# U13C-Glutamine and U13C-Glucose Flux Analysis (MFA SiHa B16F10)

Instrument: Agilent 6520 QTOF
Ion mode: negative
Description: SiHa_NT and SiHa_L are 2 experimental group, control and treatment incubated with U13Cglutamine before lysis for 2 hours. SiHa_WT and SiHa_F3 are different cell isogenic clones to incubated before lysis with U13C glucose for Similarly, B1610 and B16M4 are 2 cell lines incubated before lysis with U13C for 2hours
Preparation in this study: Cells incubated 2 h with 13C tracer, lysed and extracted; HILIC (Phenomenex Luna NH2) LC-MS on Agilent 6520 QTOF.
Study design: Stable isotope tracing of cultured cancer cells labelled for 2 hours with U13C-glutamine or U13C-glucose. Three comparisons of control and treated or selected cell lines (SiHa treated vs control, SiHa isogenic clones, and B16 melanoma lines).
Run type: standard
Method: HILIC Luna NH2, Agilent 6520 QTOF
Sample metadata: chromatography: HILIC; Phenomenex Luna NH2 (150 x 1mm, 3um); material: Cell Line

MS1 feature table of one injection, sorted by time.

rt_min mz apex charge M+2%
16.69 708.779 1.4e3 - -
16.69 732.721 1.1e3 - -
16.69 400.848 1.1e3 - -
16.71 571.239 1.8e3 - -
16.71 502.770 1.7e3 - -
16.71 401.828 1.3e3 - -
16.72 271.085 1.6e3 - -
16.72 343.939 1.1e3 - -
16.74 640.714 1.4e3 - -
16.74 236.920 1.3e3 - -
16.76 339.888 1.8e3 - -
16.76 674.718 1.5e3 1 -
16.76 593.776 1.2e3 - -
16.76 512.804 1.2e3 - -
16.76 347.015 1.2e3 - -
16.77 283.973 1.4e3 - -
16.77 364.832 1.2e3 - -
16.79 1001.922 2.0e3 - -
16.79 257.951 1.6e3 - -
16.81 408.990 1.3e3 - -
16.84 639.714 1.9e3 - -
16.86 561.738 2.0e3 - -
16.86 193.054 1.7e3 - -
16.86 455.847 1.4e3 - -
16.86 930.586 1.1e3 - -
16.86 433.019 1.1e3 - -
16.87 332.994 1.3e3 - -
16.87 355.023 1.2e3 - -
16.87 258.872 1.2e3 - -
16.87 546.234 1.1e3 - -
16.91 216.911 1.7e3 - -
16.91 286.912 1.6e3 - -
16.91 478.272 1.4e3 - -
16.91 768.717 1.2e3 - -
16.92 324.862 1.1e3 - -
16.94 246.938 1.5e3 - -
16.94 400.842 1.2e3 - -
17.02 684.175 1.1e3 - -
17.04 435.848 1.6e3 - -
17.04 364.825 1.4e3 - -
17.04 1008.557 1.1e3 - -
17.06 595.777 1.9e3 - -
17.06 346.013 1.7e3 - -
17.06 454.872 1.7e3 - -
17.06 866.013 1.4e3 - -
17.06 709.182 1.3e3 - -
17.07 506.813 1.5e3 - -
17.07 442.800 1.3e3 - -
17.07 631.211 1.2e3 - -
17.09 571.243 1.8e3 - -
17.09 317.925 1.7e3 - -
17.09 946.602 1.1e3 - -
17.11 314.902 3.1e3 - -
17.11 501.770 2.8e3 - -
17.11 265.148 1.3e3 - -
17.11 692.719 1.3e3 - -
17.11 889.618 1.2e3 - -
17.12 533.815 2.4e3 - -
17.12 246.941 2.0e3 - -
17.12 346.017 1.8e3 - -
17.12 257.954 1.5e3 - -
17.12 310.351 1.3e3 - -
17.12 546.230 1.1e3 - -
17.14 156.948 1.9e3 - -
17.14 596.775 1.8e3 - -
17.14 868.616 1.7e3 - -
17.14 271.088 1.5e3 - -
17.14 983.010 1.3e3 - -
17.14 193.909 1.1e3 - -
17.16 441.802 2.8e3 - -
17.16 277.879 2.0e3 - -
17.16 448.844 1.8e3 - -
17.16 318.907 1.6e3 - -
17.16 613.785 1.5e3 - -
17.16 405.981 1.5e3 - -
17.16 633.759 1.2e3 - -
17.16 173.077 1.1e3 - -
17.17 313.986 2.6e3 - -
17.17 811.648 2.0e3 - -
17.17 511.811 1.9e3 - -
17.17 457.834 1.9e3 - -
17.17 198.902 1.6e3 - -
17.17 435.849 1.6e3 - -
17.17 888.626 1.4e3 - -
17.17 455.845 1.3e3 - -
17.17 409.305 1.3e3 - -
17.19 285.047 1.5e3 - -
17.19 375.864 1.4e3 - -
17.21 280.364 1.4e3 - -
17.21 708.779 1.4e3 - -
17.21 640.713 1.2e3 - -
17.22 983.004 1.9e3 - -
17.24 956.983 2.4e3 - -
17.24 271.085 1.5e3 - -
17.24 382.837 1.2e3 - -
17.24 614.779 1.2e3 - -
17.24 347.010 1.1e3 - -
17.24 439.288 1.1e3 - -
17.26 555.782 2.2e3 - -
17.27 314.984 1.9e3 - -
17.27 495.800 1.4e3 1 -
17.27 593.784 1.2e3 - -
17.27 503.770 1.2e3 - -
17.27 455.850 1.2e3 - -
17.29 458.832 1.5e3 - -
17.29 257.870 1.2e3 - -
17.29 700.683 1.2e3 - -
17.32 313.989 2.7e3 - -
17.32 868.619 1.8e3 - -
17.32 400.844 1.2e3 - -
17.32 812.648 1.2e3 - -
17.34 422.990 2.7e3 - -
17.34 533.813 2.4e3 - -
17.34 215.914 2.3e3 - -
17.34 332.000 1.7e3 - -
17.34 236.923 1.6e3 - -
17.34 452.931 1.5e3 - -
17.34 271.088 1.3e3 - -
17.34 946.590 1.2e3 - -
17.34 579.752 1.2e3 - -
17.37 257.070 2.2e3 - -
17.37 278.927 1.7e3 - -
17.37 355.022 1.2e3 - -
17.39 257.952 1.5e3 - -
17.39 433.016 1.2e3 - -
17.39 930.583 1.2e3 - -
17.39 593.777 1.2e3 - -
17.41 674.718 1.6e3 - -
17.41 699.681 1.5e3 - -
17.41 516.803 1.1e3 - -
17.42 271.084 1.6e3 - -
17.42 579.745 1.1e3 - -
17.44 339.884 1.7e3 - -
17.44 510.891 1.7e3 - -
17.44 332.996 1.2e3 - -
17.46 633.751 1.4e3 - -
17.47 258.928 3.1e3 - -
17.47 257.875 1.3e3 - -
17.51 244.888 1.2e3 - -
17.52 477.828 1.9e3 - -
17.56 571.235 1.7e3 - -
17.56 502.770 1.7e3 - -
17.56 624.207 1.1e3 - -
17.57 409.306 1.2e3 - -
17.59 512.804 1.3e3 - -
17.59 631.206 1.2e3 - -
17.59 408.989 1.2e3 - -
17.61 313.987 2.8e3 - -
17.61 537.801 1.7e3 - -
17.62 257.951 1.5e3 - -
17.62 379.320 1.4e3 1 -
17.62 347.011 1.3e3 - -
17.62 330.012 1.2e3 - -
17.64 405.980 1.7e3 - -
17.66 555.783 2.3e3 - -
17.67 409.299 1.3e3 - -
17.69 654.745 1.1e3 - -
17.69 701.681 1.1e3 - -
17.72 613.786 1.3e3 - -
17.77 417.844 1.8e3 - -
17.79 956.981 2.5e3 - -
17.81 435.847 1.6e3 - -
17.81 595.784 1.5e3 - -
17.82 285.048 1.3e3 - -
17.84 332.000 1.4e3 - -
17.89 674.712 1.5e3 - -
17.89 324.863 1.2e3 - -
17.91 946.598 1.2e3 - -
17.91 649.216 1.2e3 - -
17.91 866.017 1.2e3 - -
17.91 471.293 1.1e3 - -
17.92 253.022 3.1e3 - -
17.92 216.912 2.0e3 - -
17.92 752.679 1.8e3 - -
17.92 346.019 1.7e3 - -
17.92 1001.924 1.7e3 - -
17.92 318.911 1.4e3 - -
17.92 455.843 1.4e3 - -
17.94 536.809 3.1e3 - -
17.94 595.775 1.9e3 - -
17.94 457.832 1.9e3 - -
17.94 928.582 1.8e3 1 -
17.94 417.840 1.8e3 - -
17.94 409.307 1.7e3 - -
17.94 870.618 1.7e3 - -
17.94 278.930 1.6e3 - -
17.94 812.648 1.4e3 - -
17.94 454.876 1.4e3 - -
17.94 355.027 1.3e3 - -
17.94 382.835 1.2e3 - -
17.94 546.229 1.1e3 - -
17.94 374.949 1.1e3 - -
17.96 257.954 1.9e3 - -
17.96 571.240 1.6e3 1 -
17.96 1006.558 1.3e3 1 -
17.97 406.979 1.2e3 - -
17.99 310.350 1.3e3 - -
17.99 332.003 1.2e3 - -
18.01 317.926 1.8e3 - -
18.01 766.689 1.4e3 - -
18.01 1008.556 1.3e3 - -
18.02 709.187 1.4e3 - -
18.02 286.912 1.3e3 - -
18.04 314.903 2.8e3 - -
18.06 236.922 1.5e3 - -
18.07 505.817 1.7e3 - -
18.07 442.802 1.4e3 - -
18.07 254.946 1.1e3 - -
18.09 968.015 2.6e3 - -
18.09 423.793 1.9e3 - -
18.09 452.932 1.4e3 - -
18.11 448.845 2.2e3 - -
18.11 216.914 1.7e3 - -
18.11 692.717 1.4e3 - -
18.12 562.738 1.3e3 - -
18.12 318.910 1.1e3 - -
18.14 435.844 1.6e3 - -
18.16 683.170 1.3e3 - -
18.19 1040.042 1.7e3 - -
18.21 674.718 1.4e3 - -
18.22 699.682 1.5e3 - -
18.22 946.591 1.2e3 - -
18.22 442.806 1.2e3 - -
18.22 613.788 1.1e3 - -
18.26 888.625 1.6e3 - -
18.26 375.870 1.1e3 - -
18.27 277.879 1.9e3 - -
18.27 683.179 1.3e3 - -
18.29 346.015 1.7e3 - -
18.29 278.930 1.6e3 - -
18.31 555.781 1.8e3 - -
18.31 947.592 1.1e3 - -
18.31 196.991 1.1e3 - -
18.31 866.026 1.1e3 - -
18.31 389.982 1.1e3 - -
18.32 314.981 1.9e3 - -
18.32 495.798 1.3e3 - -
18.34 673.710 2.6e3 - -
18.37 258.923 2.9e3 - -
18.37 280.364 1.5e3 - -
18.39 868.615 1.9e3 - -
18.39 257.870 1.2e3 - -
18.41 452.930 1.3e3 - -
18.41 806.992 1.2e3 - -
18.41 347.013 1.1e3 - -
18.41 382.833 1.1e3 - -
18.42 888.618 1.6e3 - -
18.44 930.583 1.4e3 - -
18.44 495.804 1.2e3 - -
18.46 511.811 2.0e3 - -
18.46 339.886 1.7e3 - -
18.46 278.928 1.7e3 - -
18.46 674.714 1.6e3 - -
18.47 633.750 1.4e3 - -
18.47 318.907 1.3e3 - -
18.47 409.816 1.1e3 - -
18.49 235.923 3.1e3 - -
18.49 216.912 1.7e3 - -
18.49 335.845 1.3e3 - -
18.51 561.737 1.9e3 - -
18.51 869.617 1.6e3 - -
18.51 236.924 1.4e3 - -
18.51 700.681 1.2e3 - -
18.51 400.837 1.1e3 - -
18.54 448.841 1.7e3 - -
18.56 323.868 1.7e3 - -
18.56 768.710 1.2e3 - -
18.57 457.832 1.8e3 - -
18.57 405.982 1.5e3 - -
18.57 579.746 1.2e3 - -
18.59 423.795 1.5e3 - -
18.59 435.848 1.5e3 - -
18.61 364.822 1.2e3 - -
18.62 339.886 1.6e3 - -
18.62 193.055 1.4e3 - -
18.62 442.804 1.2e3 - -
18.64 317.922 1.5e3 - -
18.64 257.954 1.4e3 - -
18.66 215.916 2.2e3 - -
18.66 505.816 1.8e3 - -
18.66 595.777 1.7e3 - -
18.66 561.741 1.6e3 - -
18.66 382.838 1.1e3 - -
18.67 313.987 2.6e3 - -
18.67 451.932 1.6e3 - -
18.67 537.799 1.3e3 - -
18.67 196.994 1.2e3 - -
18.67 408.989 1.1e3 - -
18.67 433.019 1.1e3 - -
18.71 511.814 1.9e3 - -
18.71 246.942 1.9e3 - -
18.71 868.621 1.9e3 1 -
18.71 198.902 1.4e3 - -
18.72 811.649 2.2e3 - -
18.72 278.930 1.6e3 - -
18.72 946.588 1.2e3 - -
18.72 285.047 1.1e3 - -
18.74 406.979 1.2e3 - -
18.76 452.929 1.2e3 - -
18.76 562.735 1.2e3 - -
18.77 691.717 2.0e3 - -
18.77 277.882 1.7e3 - -
18.79 999.928 1.5e3 - -
18.79 458.829 1.3e3 - -
18.81 454.873 1.8e3 - -
18.82 632.742 3.1e3 - -
18.82 511.808 1.6e3 - -
18.82 510.893 1.5e3 - -
18.82 889.616 1.3e3 - -
18.84 422.991 2.8e3 - -
18.84 400.840 1.1e3 - -
18.86 215.913 2.0e3 - -
18.86 448.844 1.8e3 - -
18.86 332.001 1.3e3 - -
18.89 594.778 3.1e3 - -
18.91 888.625 1.7e3 - -
18.91 502.765 1.5e3 - -
18.91 495.795 1.4e3 - -
18.94 868.614 1.7e3 1 -
18.94 193.053 1.4e3 - -
18.96 887.626 1.7e3 - -
18.96 512.802 1.2e3 - -
18.97 271.086 1.4e3 - -
18.97 236.922 1.4e3 - -
18.99 246.940 1.7e3 - -
19.01 1008.546 1.2e3 - -
19.04 258.923 2.8e3 - -
19.04 391.967 2.4e3 - -
19.04 612.783 2.1e3 - -
19.04 555.781 1.9e3 - -
19.04 640.714 1.4e3 - -
19.04 198.901 1.4e3 - -
19.04 766.687 1.4e3 - -
19.04 537.791 1.1e3 - -
19.06 501.766 2.5e3 - -
19.06 886.627 2.1e3 - -
19.06 364.826 1.2e3 - -
19.07 451.928 1.3e3 - -
19.07 285.047 1.2e3 - -
19.07 508.263 1.1e3 - -
19.09 997.013 2.1e3 - -
19.12 340.877 2.7e3 - -
19.12 258.927 2.7e3 - -
19.12 435.846 1.8e3 - -
19.12 423.794 1.5e3 - -
19.12 457.839 1.1e3 - -
19.14 505.820 1.5e3 - -
19.14 346.021 1.3e3 - -
19.16 673.710 2.5e3 1 -
19.16 811.653 2.1e3 - -
19.16 511.817 1.9e3 - -
19.16 674.706 1.6e3 - -
19.16 482.963 1.6e3 - -
19.16 323.871 1.4e3 - -
19.16 451.938 1.4e3 - -
19.16 502.769 1.3e3 - -
19.16 537.801 1.3e3 - -
19.17 395.879 3.1e3 - -
19.17 198.903 1.7e3 - -
19.17 866.019 1.3e3 - -
19.17 946.591 1.3e3 - -
19.17 649.216 1.2e3 - -
19.19 596.775 1.3e3 - -
19.19 278.929 1.3e3 - -
19.19 375.866 1.1e3 - -
19.21 997.025 2.2e3 1 -
19.22 889.618 1.1e3 - -
19.24 537.794 1.3e3 - -
19.26 506.815 1.5e3 - -
19.26 283.975 1.2e3 - -
19.26 193.908 1.1e3 - -
19.27 340.875 2.4e3 - -
19.27 423.791 1.6e3 - -
19.27 683.172 1.5e3 - -
19.27 929.580 1.2e3 - -
19.29 545.225 2.0e3 - -
19.29 699.679 1.2e3 - -
19.29 196.988 1.1e3 - -
19.31 441.799 2.2e3 - -
19.31 1008.561 1.3e3 - -
19.31 318.907 1.2e3 - -
19.32 477.821 2.5e3 - -
19.32 595.777 1.6e3 - -
19.32 236.925 1.5e3 - -
19.32 505.813 1.5e3 - -
19.32 332.000 1.4e3 - -
19.34 473.845 2.5e3 - -
19.34 435.851 1.3e3 - -
19.34 709.184 1.2e3 - -
19.36 868.615 2.2e3 1 -
19.36 545.230 2.0e3 - -
19.36 257.960 1.4e3 - -
19.36 562.740 1.1e3 - -
19.37 346.014 1.6e3 - -
19.37 193.054 1.4e3 - -
19.37 982.995 1.3e3 - -
19.37 317.928 1.2e3 - -
19.37 355.026 1.2e3 - -
19.39 968.026 2.4e3 - -
19.39 812.645 1.3e3 - -
